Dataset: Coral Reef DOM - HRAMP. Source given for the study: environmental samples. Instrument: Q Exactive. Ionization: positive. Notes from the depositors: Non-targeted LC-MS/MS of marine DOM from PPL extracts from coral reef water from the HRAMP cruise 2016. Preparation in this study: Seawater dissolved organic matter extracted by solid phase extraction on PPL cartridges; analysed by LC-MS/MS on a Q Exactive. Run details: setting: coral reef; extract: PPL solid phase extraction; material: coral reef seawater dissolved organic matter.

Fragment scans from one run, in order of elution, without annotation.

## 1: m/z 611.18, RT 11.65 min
91.0574 / 62
167.0556 / 24
239.0954 / 40
240.0952 / 21
285.0096 / 49
286.0101 / 44
299.0606 / 27
300.0620 / 34
355.0707 / 66
356.0710 / 100

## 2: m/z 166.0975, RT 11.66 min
124.0870 / 100
125.0710 / 10
125.0822 / 11
148.0869 / 3
149.0709 / 4
166.0975 / 48

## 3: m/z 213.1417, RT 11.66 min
88.0760 / 1
129.0481 / 17
130.0612 / 1
131.0273 / 5
145.0429 / 27
147.0223 / 2
179.1001 / 5
195.1315 / 18
197.1109 / 9
213.1420 / 100

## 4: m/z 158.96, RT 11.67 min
90.9768 / 100
100.0757 / 4

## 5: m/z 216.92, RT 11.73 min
80.9481 / 100
90.9768 / 30
107.9670 / 22

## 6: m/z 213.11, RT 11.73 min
88.0757 / 1
129.0480 / 9
131.0273 / 2
145.0430 / 15
179.1003 / 2
195.1315 / 9
197.1103 / 5
213.1137 / 100

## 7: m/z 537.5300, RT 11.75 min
80.9482 / 4
129.9876 / 5
281.2948 / 31
282.2789 / 100
299.3051 / 18
537.5350 / 6

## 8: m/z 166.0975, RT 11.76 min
84.0446 / 3
124.0871 / 100
125.0711 / 10
125.0822 / 10
148.0869 / 4
149.0710 / 4
166.0975 / 47

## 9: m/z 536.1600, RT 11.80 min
91.0575 / 10
149.0451 / 14
167.0556 / 29
239.0951 / 8
281.0506 / 10
283.0302 / 6
299.0614 / 100
344.9769 / 16
359.0290 / 9
415.0370 / 13

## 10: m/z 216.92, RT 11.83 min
80.9481 / 100
90.9768 / 28
107.9669 / 17

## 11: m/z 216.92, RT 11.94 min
80.9481 / 100
90.9768 / 31
107.9670 / 16

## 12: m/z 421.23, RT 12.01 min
80.9481 / 52
90.9768 / 56
107.9667 / 7
146.9819 / 33
158.9642 / 27
216.9232 / 36
221.0558 / 10
226.9522 / 25
321.1436 / 28
421.2333 / 100

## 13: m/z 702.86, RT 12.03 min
90.9768 / 36
158.9644 / 50
226.9519 / 100
294.9390 / 6
362.9272 / 19
430.9124 / 5

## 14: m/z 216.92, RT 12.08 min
80.9481 / 100
90.9768 / 30
107.9669 / 20

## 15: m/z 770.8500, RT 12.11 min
90.9767 / 34
158.9644 / 47
226.9519 / 100
362.9267 / 20
430.9127 / 15

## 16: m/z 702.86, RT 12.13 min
90.9767 / 37
158.9642 / 51
226.9518 / 100
294.9376 / 6
362.9269 / 20
430.9137 / 7

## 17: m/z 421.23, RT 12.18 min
80.9481 / 40
90.9768 / 52
146.9819 / 29
158.9644 / 28
203.0443 / 6
216.9230 / 36
221.0551 / 11
226.9519 / 18
321.1440 / 30
421.2330 / 100

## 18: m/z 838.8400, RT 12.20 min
90.9766 / 28
158.9643 / 45
226.9517 / 100
294.9396 / 6
362.9268 / 25
430.9135 / 19

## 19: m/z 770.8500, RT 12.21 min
90.9767 / 37
158.9643 / 47
226.9519 / 100
362.9267 / 27
430.9141 / 14

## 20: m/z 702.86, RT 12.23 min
90.9768 / 41
158.9644 / 50
226.9519 / 100
294.9388 / 5
362.9273 / 21
430.9118 / 5

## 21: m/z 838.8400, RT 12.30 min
90.9768 / 32
158.9643 / 43
226.9518 / 100
294.9379 / 5
362.9272 / 27
430.9128 / 23

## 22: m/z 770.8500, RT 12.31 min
90.9768 / 34
158.9644 / 50
226.9519 / 100
294.9382 / 5
362.9271 / 21
430.9153 / 13

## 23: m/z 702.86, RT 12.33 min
90.9768 / 39
158.9644 / 54
226.9519 / 100
294.9382 / 6
362.9266 / 21
430.9133 / 5

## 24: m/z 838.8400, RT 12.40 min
90.9767 / 26
158.9642 / 42
226.9518 / 100
294.9375 / 6
362.9266 / 30
430.9142 / 19

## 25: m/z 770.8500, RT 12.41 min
90.9767 / 30
158.9643 / 48
226.9518 / 100
294.9379 / 6
362.9269 / 23
430.9149 / 11

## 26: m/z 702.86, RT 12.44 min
90.9767 / 31
158.9642 / 48
226.9517 / 100
294.9385 / 5
362.9266 / 21
430.9142 / 6

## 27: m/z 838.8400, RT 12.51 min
90.9767 / 26
158.9642 / 43
226.9517 / 100
362.9269 / 24
430.9138 / 19

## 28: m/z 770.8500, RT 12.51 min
90.9767 / 34
158.9643 / 47
226.9517 / 100
294.9387 / 6
362.9272 / 27
430.9145 / 13

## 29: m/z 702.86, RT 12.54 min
90.9767 / 37
158.9642 / 54
226.9517 / 100
294.9380 / 6
362.9263 / 21
430.9134 / 5

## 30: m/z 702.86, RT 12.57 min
90.9767 / 40
158.9642 / 52
226.9518 / 100
294.9390 / 5
362.9265 / 20
430.9151 / 5
